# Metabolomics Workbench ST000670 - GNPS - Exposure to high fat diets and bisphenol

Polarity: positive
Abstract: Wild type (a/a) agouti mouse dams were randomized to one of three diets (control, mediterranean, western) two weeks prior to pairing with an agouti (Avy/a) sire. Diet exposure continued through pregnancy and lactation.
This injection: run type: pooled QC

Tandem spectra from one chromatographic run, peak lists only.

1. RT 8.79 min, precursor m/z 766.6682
88.1126   226;
184.0726   32;
333.2016   22;
369.3528   21;
433.3326   23;
435.3444   36;
437.3579   17;
461.3585   9;
573.4833   16;
577.5119   8;
581.5411   8;
599.4937   25;
599.5109   17;
697.5555   13;
701.5442   329;
715.5829   8;
725.5246   10;
732.6126   215;
764.2014   15;
764.2628   12;
766.6654   1000

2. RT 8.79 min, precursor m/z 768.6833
88.0755   5;
88.1131   211;
184.0724   12;
467.3742   10;
579.5325   6;
701.5471   37;
732.6079   31;
766.1923   7;
766.5729   38;
766.6639   264;
768.6801   1000

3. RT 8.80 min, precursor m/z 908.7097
293.2094   18;
547.4708   18;
575.5007   53;
578.5197   23;
579.5234   26;
590.4851   24;
591.4871   30;
597.4836   17;
599.5021   33;
605.4743   47;
611.4638   57;
613.4816   30;
616.5005   38;
617.5015   42;
629.4734   92;
748.6109   17;
749.6187   41;
873.7014   42;
873.7414   87;
891.7043   124;
902.7332   147;
908.7080   1000

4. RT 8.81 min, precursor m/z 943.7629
59.0621   19;
293.2097   59;
575.5043   52;
577.5129   17;
601.5149   178;
629.4738   278;
631.4885   247;
637.4788   13;
703.5479   14;
893.7134   65;
911.7283   60;
928.7513   591;
943.7591   1000

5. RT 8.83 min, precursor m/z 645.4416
147.1171   15;
149.0228   8;
149.0360   5;
161.1444   6;
175.1502   12;
251.2653   7;
262.2509   32;
263.2567   17;
355.2309   6;
367.3362   27;
369.3518   75;
391.2820   47;
478.3536   14;
478.3871   185;
478.4624   18;
478.4833   7;
610.5817   19;
627.5568   8;
627.6274   14;
645.4405   1000

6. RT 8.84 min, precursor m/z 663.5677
161.1319   23;
175.1527   21;
262.2527   106;
263.2550   82;
264.2673   32;
277.2124   31;
367.3355   20;
369.3514   336;
391.2860   23;
439.2021   21;
439.2789   21;
478.3896   60;
549.4577   21;
551.3235   20;
589.3760   23;
607.3878   60;
615.6290   38;
627.6249   49;
645.4411   1000;
645.5563   311;
645.6353   559;
663.5621   629

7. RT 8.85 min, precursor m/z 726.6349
88.1126   15;
147.1178   7;
161.1330   8;
243.2089   9;
247.2431   6;
319.2222   8;
357.2023   8;
358.2076   11;
369.3503   276;
370.3523   19;
371.3561   11;
397.3807   6;
523.4743   15;
685.5659   8;
687.5694   14;
703.5613   134;
705.5007   23;
722.5079   8;
722.5430   8;
722.6053   53;
724.3273   10;
726.6356   1000

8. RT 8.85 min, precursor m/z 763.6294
59.0621   29;
184.0722   34;
359.2182   78;
726.6310   117;
727.5569   1000;
727.6378   226

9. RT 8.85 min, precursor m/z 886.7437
571.4691   37;
573.4853   67;
575.5003   48;
595.4680   77;
597.4848   56;
727.5620   91;
727.6358   33;
763.6086   158;
833.6914   25;
851.7087   1000;
886.7385   700

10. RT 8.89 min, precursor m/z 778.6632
88.1125   39;
184.0726   197;
461.3726   21;
491.3359   30;
599.5052   21;
724.6177   24;
737.5698   20;
737.6144   81;
743.6211   72;
758.5667   1000;
761.6284   23;
778.6708   250

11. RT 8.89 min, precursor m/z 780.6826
102.1282   230;
184.0723   80;
255.0535   27;
271.0488   46;
293.2162   27;
369.3451   31;
491.3391   99;
519.4489   41;
547.4783   71;
597.4856   134;
721.4766   57;
737.6195   149;
743.6187   181;
745.6183   72;
758.5674   1000;
758.6339   31;
761.6189   29;
763.5911   69;
763.6437   38;
778.5386   47;
778.6632   522;
780.6795   941

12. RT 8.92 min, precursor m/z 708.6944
59.0629   97;
409.3288   59;
411.3457   203;
435.3452   34;
437.3600   27;
463.3752   60;
491.4076   123;
519.4388   114;
547.4686   58;
575.5021   47;
632.6299   23;
672.6238   1000;
708.6938   576
